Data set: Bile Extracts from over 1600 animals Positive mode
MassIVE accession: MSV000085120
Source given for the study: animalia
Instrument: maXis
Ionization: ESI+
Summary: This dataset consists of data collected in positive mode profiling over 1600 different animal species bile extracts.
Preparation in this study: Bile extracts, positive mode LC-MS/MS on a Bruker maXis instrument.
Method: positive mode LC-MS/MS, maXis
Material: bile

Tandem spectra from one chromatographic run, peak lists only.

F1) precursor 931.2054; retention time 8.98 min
223.0383; 7 / 223.0616; 22 / 224.0630; 10 / 225.0445; 10 / 285.0083; 8 / 299.0601; 18 / 300.0530; 7 / 355.0703; 27 / 356.0703; 24 / 357.0699; 21 / 358.0708; 7 / 359.0274; 15 / 361.0227; 7 / 371.1016; 9 / 372.0993; 8 / 373.0520; 8 / 373.0950; 6 / 374.0813; 8 / 429.0847; 8 / 431.0830; 7 / 929.2168; 7 / 931.2075; 999

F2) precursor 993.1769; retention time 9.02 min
121.0164; 47 / 216.9205; 47 / 226.9526; 135 / 264.2673; 305 / 265.2688; 84 / 274.0916; 75 / 282.2653; 58 / 355.0588; 46 / 520.5152; 102 / 541.1224; 61 / 566.0747; 69 / 682.4857; 47 / 700.0497; 70 / 767.1306; 58 / 784.1977; 59 / 931.1988; 91 / 932.2253; 62 / 933.2106; 62 / 990.1519; 47 / 990.7642; 48 / 990.9827; 63 / 991.1737; 999

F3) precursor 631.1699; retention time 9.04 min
223.0616; 23 / 225.0408; 48 / 285.0083; 20 / 287.0006; 29 / 299.0581; 41 / 300.0554; 27 / 301.0544; 29 / 350.3134; 14 / 355.0669; 37 / 356.0622; 30 / 357.0691; 30 / 359.0251; 23 / 361.0180; 21 / 362.0270; 13 / 378.3481; 15 / 576.4869; 17 / 598.5595; 59 / 599.5585; 27 / 600.5646; 19 / 628.5836; 16 / 629.4450; 26 / 631.1672; 999

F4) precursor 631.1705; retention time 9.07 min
95.0844; 47 / 109.1023; 54 / 128.0666; 39 / 223.0590; 42 / 225.0301; 40 / 225.0681; 69 / 226.9478; 78 / 285.0078; 60 / 300.0512; 48 / 317.2049; 40 / 378.3554; 101 / 560.2596; 46 / 576.4885; 79 / 598.5576; 241 / 599.5366; 60 / 599.5886; 94 / 600.5820; 68 / 628.4418; 78 / 628.5273; 67 / 629.4539; 103 / 629.5434; 45 / 631.1695; 999

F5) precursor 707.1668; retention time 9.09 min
107.0585; 6 / 149.0352; 11 / 167.0518; 47 / 168.0464; 16 / 169.0496; 8 / 239.0909; 23 / 240.0984; 20 / 241.0888; 13 / 299.0606; 15 / 359.0308; 22 / 360.0265; 9 / 361.0051; 13 / 418.9719; 8 / 419.0028; 13 / 420.0122; 6 / 420.9923; 16 / 475.0078; 9 / 476.0000; 9 / 477.0116; 10 / 617.1194; 9 / 705.1287; 9 / 707.1667; 999

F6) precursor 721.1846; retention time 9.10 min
184.0729; 46 / 223.0619; 26 / 225.0489; 30 / 237.0775; 108 / 238.0759; 64 / 239.0521; 25 / 239.0773; 43 / 285.0119; 56 / 286.0104; 34 / 287.0067; 29 / 299.0622; 53 / 300.0634; 29 / 301.0590; 54 / 355.0666; 64 / 356.0679; 65 / 357.0676; 41 / 358.0673; 37 / 359.0313; 41 / 360.0281; 28 / 361.0168; 32 / 431.0901; 44 / 721.1821; 999

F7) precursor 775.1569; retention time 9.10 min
167.0521; 86 / 223.0569; 78 / 224.0544; 45 / 225.0417; 59 / 285.0058; 47 / 299.0591; 118 / 355.0686; 190 / 356.0658; 53 / 358.9880; 44 / 359.0271; 114 / 371.1025; 58 / 415.0348; 59 / 429.0840; 67 / 639.0984; 999 / 640.1021; 546 / 641.0967; 454 / 642.1013; 130 / 643.1088; 45 / 707.1687; 600 / 708.1657; 460 / 709.1682; 313 / 710.1679; 121

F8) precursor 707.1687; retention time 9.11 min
149.0361; 10 / 151.0378; 14 / 167.0575; 29 / 169.0490; 12 / 224.0573; 10 / 225.0311; 15 / 239.0835; 19 / 241.0823; 17 / 299.0583; 18 / 420.9484; 10 / 420.9916; 13 / 421.9834; 17 / 476.0132; 9 / 477.0124; 10 / 667.2413; 15 / 703.4312; 10 / 704.1583; 12 / 704.5953; 10 / 705.1313; 15 / 705.4609; 10 / 705.5580; 15 / 707.1677; 999

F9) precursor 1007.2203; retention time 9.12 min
1005.2253; 999 / 1007.2225; 981

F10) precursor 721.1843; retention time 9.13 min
147.0645; 59 / 167.0580; 61 / 184.0688; 139 / 225.0391; 102 / 237.0824; 89 / 238.0635; 58 / 273.1470; 40 / 284.2595; 40 / 285.0127; 80 / 299.0558; 97 / 300.0690; 55 / 355.0688; 106 / 356.0651; 61 / 357.0697; 80 / 359.0020; 48 / 429.0906; 53 / 431.0855; 48 / 437.3206; 44 / 479.2929; 43 / 718.6304; 42 / 719.5591; 60 / 721.1820; 999

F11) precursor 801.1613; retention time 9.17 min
167.0510; 912 / 184.0684; 168 / 225.0432; 432 / 239.0917; 999 / 240.0938; 238 / 241.0975; 169 / 285.0077; 198 / 299.0603; 333 / 303.0189; 130 / 344.9821; 143 / 355.0308; 139 / 355.0714; 246 / 359.0292; 429 / 360.0292; 250 / 418.9750; 180 / 418.9990; 270 / 419.9872; 214 / 475.0064; 252 / 534.9496; 118 / 535.9653; 140 / 552.9849; 161 / 608.9774; 236

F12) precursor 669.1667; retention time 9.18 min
149.0427; 241 / 167.0535; 909 / 168.0526; 148 / 223.0603; 251 / 225.0384; 515 / 226.0415; 167 / 239.0949; 999 / 240.0954; 191 / 285.0044; 369 / 286.0136; 148 / 299.0593; 882 / 300.0605; 297 / 301.0565; 178 / 303.0181; 145 / 355.0699; 629 / 356.0697; 132 / 359.0235; 590 / 360.0261; 183 / 361.0247; 197 / 418.9941; 438 / 420.0023; 179 / 474.9987; 143
